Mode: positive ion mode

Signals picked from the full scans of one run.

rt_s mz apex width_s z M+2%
248 590.701 1.4e5 2 - -
248 585.023 1.3e5 3 - -
248 710.830 1.1e5 2 - -
248 177.112 1.1e5 8 - -
248 701.235 1.1e5 2 1 -
248 701.625 1.0e5 2 - -
248 710.035 1.0e5 2 1 -
248 590.868 1.0e5 2 - -
248 709.046 9.8e4 2 - -
248 133.085 9.6e4 8 - -
248 587.036 2.5e5 2 2 -
248 709.637 2.2e5 2 1 -
248 594.203 2.1e5 2 3 -
248 709.838 2.1e5 2 - -
248 593.546 2.1e5 2 2 -
248 718.643 1.9e5 2 - -
248 708.646 1.9e5 2 - -
248 591.360 1.8e5 3 3 -
248 709.437 1.6e5 2 - -
248 708.847 1.6e5 2 - -
248 588.684 1.3e5 2 - -
248 596.192 1.2e5 2 2 -
248 719.634 1.2e5 2 - -
248 598.864 1.2e5 2 3 -
248 592.361 1.1e5 2 3 -
248 723.441 1.1e5 7 - -
248 582.354 1.1e5 6 - -
248 598.205 1.1e5 3 - -
248 595.532 1.0e5 2 - -
248 708.443 1.0e5 2 - -
248 718.842 9.8e4 2 1 -
248 591.187 9.3e4 3 3 -
248 710.430 9.2e4 3 - -
249 601.707 3.2e5 2 - -
249 602.705 2.2e5 2 - -
249 595.203 2.0e5 2 - -
249 602.535 1.9e5 2 - -
249 601.544 1.8e5 2 3 -
249 601.052 1.8e5 2 - -
249 727.446 1.7e5 2 - -
249 717.450 1.7e5 2 - -
249 718.440 1.7e5 2 - -
249 726.453 1.7e5 2 - -
249 717.654 1.6e5 2 - -
249 599.695 1.5e5 3 2 -
249 602.049 1.5e5 2 1 -
249 718.241 1.3e5 2 - -
249 609.379 1.2e5 2 3 -
249 598.694 1.2e5 3 3 -
249 602.367 1.2e5 2 2 -
249 605.556 1.2e5 2 - -
249 719.434 1.2e5 2 - -
249 600.878 1.1e5 2 3 -
249 598.052 1.1e5 2 2 -
249 717.852 1.0e5 2 - -
249 609.049 2.7e5 1 - -
249 606.203 1.8e5 2 1 -
249 727.247 1.8e5 3 1 -
249 609.874 1.8e5 2 3 -
249 608.877 1.7e5 3 3 -
249 608.218 1.5e5 2 3 -
249 610.701 1.4e5 2 1 -
249 727.050 1.3e5 2 - -
249 615.724 1.3e5 2 3 -
249 603.192 1.3e5 2 3 -
249 608.404 1.3e5 2 - -
249 608.706 1.1e5 2 - -
249 736.447 1.1e5 4 1 -
249 608.057 1.1e5 2 2 -
249 612.709 9.7e4 2 - -
249 616.380 2.4e5 2 3 -
249 617.213 2.0e5 2 - -
249 616.213 1.9e5 2 3 -
249 615.559 1.7e5 2 2 -
249 736.051 1.6e5 2 1 -
249 221.138 1.4e5 8 - -
249 726.255 1.4e5 2 - -
249 736.254 1.3e5 2 - -
249 735.063 1.2e5 2 - -
249 735.260 1.2e5 3 - -
249 618.203 1.2e5 2 1 -
249 735.850 1.0e5 3 - -
249 612.884 9.9e4 2 - -
249 622.727 9.7e4 2 2 -
249 620.881 9.7e4 2 3 -
249 613.057 9.3e4 2 - -
250 623.063 2.0e5 2 - -
250 624.065 1.8e5 2 1 -
250 744.857 1.3e5 2 - -
250 630.229 1.3e5 3 2 -
250 620.063 1.3e5 2 2 -
250 745.059 1.3e5 2 - -
250 620.715 1.3e5 3 2 -
250 624.382 1.2e5 2 3 -
250 621.063 1.2e5 2 2 -
250 243.152 1.1e5 8 - -
250 618.037 1.1e5 2 - -
250 744.066 1.1e5 2 - -
250 621.708 1.1e5 2 - -
250 745.256 1.0e5 2 - -
250 744.656 9.7e4 2 - -
250 604.367 9.5e4 6 - -
250 623.717 3.1e5 3 2 -
250 631.067 2.5e5 2 - -
250 631.395 1.3e5 2 - -
250 753.661 1.2e5 3 1 -
250 622.891 1.1e5 2 3 -
250 627.566 1.1e5 2 - -
250 753.864 1.1e5 2 - -
250 631.570 9.3e4 1 - -
250 639.225 2.1e5 2 1 25
250 638.390 2.0e5 3 3 -
250 631.889 1.8e5 2 - -
250 637.571 1.6e5 3 2 -
250 630.891 1.5e5 3 3 -
250 635.389 1.4e5 5 - -
250 637.736 1.4e5 2 3 -
250 630.572 1.3e5 3 - -
250 639.390 1.3e5 2 - -
250 631.714 1.3e5 2 3 -
250 630.070 1.2e5 2 3 -
250 632.712 1.1e5 2 - -
251 638.397 2.1e5 2 3 -
251 645.078 1.9e5 2 1 -
251 638.231 1.7e5 2 3 -
251 646.728 1.5e5 2 2 -
251 646.562 1.4e5 2 - -
251 644.908 1.1e5 2 3 -
251 771.274 1.0e5 2 - -
251 650.227 1.0e5 2 1 -
251 643.719 9.3e4 2 - -
251 642.230 9.3e4 2 2 -
251 645.731 1.9e5 3 2 -
251 653.072 1.8e5 2 3 -
251 645.905 1.5e5 2 - -
251 645.562 1.3e5 2 - -
251 652.247 1.2e5 2 3 -
251 653.902 1.2e5 2 3 -
251 653.730 1.1e5 2 3 -
251 660.406 1.8e5 2 3 -
251 661.238 1.2e5 2 3 -
251 659.587 1.2e5 2 2 -
251 575.785 1.0e5 3 - -
251 652.904 1.0e5 3 3 -
251 568.785 9.8e4 2 - -
251 575.079 9.3e4 2 - -
252 667.746 1.6e5 3 2 -
252 667.091 1.1e5 2 - -
252 668.571 1.1e5 3 - -
252 574.932 1.0e5 2 - -
252 667.576 9.4e4 3 3 -
252 675.094 1.3e5 2 2 -
252 581.939 1.1e5 2 1 -
252 682.421 1.0e5 3 3 -
252 581.358 1.0e5 2 - -
252 582.070 9.6e4 2 - -
252 588.362 9.4e4 2 - -
252 668.090 9.4e4 2 1 -
252 593.946 1.1e5 2 1 -
252 683.252 1.0e5 2 - -
252 587.511 9.9e4 2 - -
252 581.219 9.4e4 3 - -
252 587.798 9.3e4 3 - -
253 593.798 1.2e5 2 - -
253 689.761 1.0e5 3 2 -
253 600.096 9.9e4 2 - -
253 600.802 9.2e4 3 1 -
256 246.241 1.0e5 2 1 -
257 187.126 2.2e5 2 1 4
257 435.167 2.1e5 3 1 48
263 412.285 1.1e5 2 1 -
264 261.110 1.5e5 2 1 -
271 214.919 9.4e5 1 1 -
271 84.960 8.4e5 1 - -
271 186.924 1.9e5 1 - -
279 158.154 1.3e5 3 1 -
288 369.106 5.6e5 2 1 1
288 385.079 9.3e4 2 1 8
294 274.276 4.0e5 3 1 1
294 274.273 4.0e5 3 1 1
297 290.270 9.8e4 2 1 2
301 214.919 1.0e6 1 1 -
301 84.960 8.8e5 1 - -
301 232.929 9.3e4 2 - -
301 414.299 1.6e5 3 1 3
304 200.238 2.0e5 2 1 1
306 491.232 1.3e5 2 1 50
306 215.158 9.7e4 3 1 5
307 242.285 2.2e5 2 1 1
310 125.987 1.7e5 105 - -
327 459.249 6.1e5 3 1 3
327 475.221 1.5e5 3 1 7
331 214.919 9.7e5 1 1 -
331 84.960 8.3e5 1 - -
331 186.924 1.9e5 3 - -
331 344.879 1.8e5 1 - -
331 318.301 1.1e5 3 1 2
337 354.284 1.0e5 3 1 2
337 337.105 1.2e5 3 1 2
338 468.310 1.5e5 3 1 3
343 282.281 7.8e5 2 1 -
348 494.326 1.9e5 3 1 3
351 299.221 1.1e5 3 1 -
355 520.341 4.5e5 3 1 3
358 482.324 9.9e4 3 1 3
359 568.341 1.3e5 3 1 4
360 478.294 3.2e5 3 1 3
361 214.919 9.6e5 1 1 -
361 84.960 8.3e5 1 - -
361 344.880 1.7e5 2 - -
361 520.341 2.8e6 3 1 3
361 542.323 5.8e5 2 1 -
361 279.650 4.8e5 3 2 -
361 544.341 3.0e5 3 1 3
361 520.575 1.4e5 3 1 -
361 104.108 1.4e5 4 1 -
370 496.339 1.0e6 3 1 2
370 518.322 1.6e5 3 1 -
370 267.648 1.4e5 3 2 -
376 269.210 1.1e5 3 1 1
376 313.236 2.0e5 2 1 2
377 246.626 1.7e5 2 - -
377 708.487 1.6e5 3 1 6
377 492.240 1.1e5 3 1 -
377 454.295 2.1e6 3 1 2
377 476.274 1.9e5 3 1 -
377 436.282 1.9e5 3 1 -
377 454.509 9.5e4 3 1 -
378 494.291 1.9e5 2 2 -
378 664.462 2.2e5 3 1 5
379 496.347 6.5e6 3 - -
379 497.345 3.6e6 3 1 2
379 496.567 7.9e5 3 1 -
379 496.742 3.5e5 3 1 -
379 991.671 2.7e5 2 1 11
379 496.854 2.5e5 3 - -
379 497.858 1.5e5 3 - -
379 497.963 1.0e5 3 - -
379 599.439 9.6e4 2 1 4
379 518.555 9.5e4 4 - -
379 518.323 2.2e6 4 1 2
379 267.648 1.3e6 3 2 -
379 515.317 7.1e5 3 2 -
379 580.292 2.4e5 4 1 -
379 478.330 1.6e5 3 1 -
379 534.294 1.5e5 3 1 7
379 762.979 1.2e5 2 2 -
379 459.250 9.2e4 4 1 3
379 620.435 3.2e5 3 1 4
380 480.310 1.6e5 3 1 3
380 339.291 9.3e4 3 1 3
380 576.409 4.7e5 3 1 4
381 522.357 5.5e5 3 1 3
381 104.108 1.3e5 7 1 -
381 544.337 1.1e5 3 1 -
381 532.387 5.0e5 3 1 -
381 537.341 1.1e5 3 1 3
381 400.343 3.7e5 3 1 4
382 488.358 2.9e5 3 1 3
382 493.313 1.8e5 3 1 3
383 449.289 1.9e5 3 1 3
383 444.332 1.4e5 3 1 3
383 405.261 2.0e5 3 1 2
383 361.235 1.4e5 3 1 2
383 125.987 1.1e5 6 1 -
386 518.257 1.8e5 3 1 -
386 259.634 2.7e5 3 2 -
386 475.216 2.1e5 3 - -
387 502.292 3.9e5 3 1 -
387 462.298 2.6e5 3 1 2
387 339.291 2.1e5 3 1 2
387 480.534 2.0e5 3 1 -
387 480.311 3.8e6 3 1 2
387 426.359 1.2e5 3 1 -
388 478.277 1.1e5 3 2 -
388 522.359 4.9e6 4 1 4
388 280.657 3.6e5 4 2 -
388 522.589 3.3e5 3 1 -
388 522.771 1.1e5 3 1 -
389 544.341 1.3e6 5 1 -
389 438.511 3.8e5 4 1 -
389 433.205 1.8e5 4 1 -
389 499.302 1.7e5 2 2 -
389 438.678 1.4e5 4 1 -
389 438.786 9.8e4 3 - -
389 438.301 5.1e6 4 1 -
389 460.281 4.2e5 4 1 -
389 482.362 3.7e5 3 1 2
389 457.274 1.2e5 3 2 -
389 238.627 2.4e5 3 2 -
389 476.247 1.7e5 3 1 -
391 214.920 9.5e5 1 - -
391 84.959 8.1e5 1 - -
392 480.313 5.3e5 3 1 -
393 383.206 2.8e5 3 1 2
394 125.987 1.0e5 30 - -
397 464.315 1.3e6 4 1 3
399 548.373 1.8e5 3 1 4
399 468.310 2.1e5 3 1 2
401 510.355 2.4e5 3 1 3
403 327.252 4.1e5 3 1 1
403 283.227 2.1e5 2 1 -
403 464.315 7.1e5 4 - -
408 490.330 1.1e5 3 1 3
411 428.375 4.4e5 3 1 3
411 452.315 4.4e5 3 1 4
413 482.326 2.6e5 3 1 3
413 341.307 1.5e5 3 1 -
415 524.372 1.6e5 3 1 3
420 425.215 2.0e5 3 1 -
421 214.919 8.7e5 2 - -
421 84.960 7.4e5 1 - -
421 520.273 1.8e5 4 1 -
422 504.307 1.1e6 4 1 2
422 482.547 4.0e5 4 1 -
422 260.641 3.3e5 4 2 -
422 501.298 2.2e5 3 2 -
422 477.230 1.3e5 4 1 -
422 482.834 1.2e5 3 1 -
422 963.638 9.3e4 3 1 11
422 482.328 4.9e6 5 1 4
422 464.315 7.5e5 3 1 2
422 341.307 5.2e5 3 1 2
422 482.725 1.5e5 4 - -
423 522.322 1.3e5 3 2 -
423 524.375 4.2e6 4 1 5
423 524.606 3.0e5 3 1 -
423 524.789 1.1e5 3 1 -
423 546.353 2.3e6 3 1 2
423 281.662 2.5e5 4 2 -
423 562.328 1.0e5 3 1 8
428 508.341 2.8e5 3 1 3
429 550.388 2.9e5 3 1 4
432 341.179 9.5e4 2 1 -
432 303.234 6.1e5 3 1 2
433 485.301 1.4e5 3 2 -
433 488.312 1.4e6 3 1 -
433 252.643 1.8e5 4 2 -
433 490.326 1.1e5 4 1 -
434 466.335 5.6e6 5 1 19
434 466.549 6.4e5 3 1 -
434 466.721 2.3e5 3 - -
434 466.828 1.7e5 3 - -
434 294.315 1.7e5 3 1 -
434 504.280 1.2e5 4 1 -
434 467.828 9.7e4 3 - -
434 508.374 1.4e5 3 1 -
434 456.404 1.0e5 3 1 4
435 510.391 4.3e5 3 1 2
435 532.378 1.8e5 3 1 -
437 526.314 1.5e5 9 1 3
437 279.233 1.6e5 3 1 -
439 492.345 5.6e5 3 1 4
445 492.345 3.2e5 3 1 4
448 329.247 1.7e6 3 1 2
448 367.194 1.9e5 3 1 2
448 373.210 1.1e5 3 1 2
448 311.237 1.1e5 3 1 3
448 725.555 1.0e5 8 - -
450 214.920 8.6e5 2 - -
450 84.960 7.2e5 1 - -
453 735.398 8.2e5 3 1 10
453 742.498 5.8e5 2 1 7
453 719.427 4.0e6 3 1 11
453 719.696 2.6e5 3 1 3
453 719.804 9.9e4 2 - -
453 719.910 9.2e4 3 1 -
454 714.469 6.2e5 2 1 6
454 473.193 4.8e5 2 1 3
454 307.130 1.4e5 2 1 -
455 305.248 2.6e6 3 1 1
455 287.239 2.8e5 3 - -
455 717.409 2.1e5 2 1 -
455 343.196 1.2e5 3 1 3
455 760.586 8.8e5 42 1 7
455 703.572 2.8e5 35 1 22
455 786.599 2.8e5 41 1 24
455 361.165 1.3e5 3 1 38
455 758.567 1.3e5 40 1 -
455 349.211 9.7e4 4 1 2
456 480.346 2.5e5 3 1 5
457 368.426 9.4e4 3 1 -
459 331.265 3.1e5 2 1 2
461 782.565 2.4e6 3 1 11
461 808.582 8.0e5 3 1 25
461 263.237 7.9e5 3 1 -
461 725.554 5.7e5 3 1 22
461 780.550 3.5e5 3 1 -
461 804.549 3.0e5 3 1 -
461 806.564 2.3e5 4 1 -
461 828.550 2.1e5 3 1 -
461 830.561 2.0e5 3 1 -
461 245.227 1.9e5 3 1 2
461 337.169 1.7e5 4 1 35
461 778.535 1.1e5 3 1 -
461 756.551 1.0e5 4 1 -
467 510.354 1.7e5 3 1 3
468 282.222 2.0e5 3 1 1
470 536.372 1.0e5 3 - -
476 139.987 1.0e5 26 - -
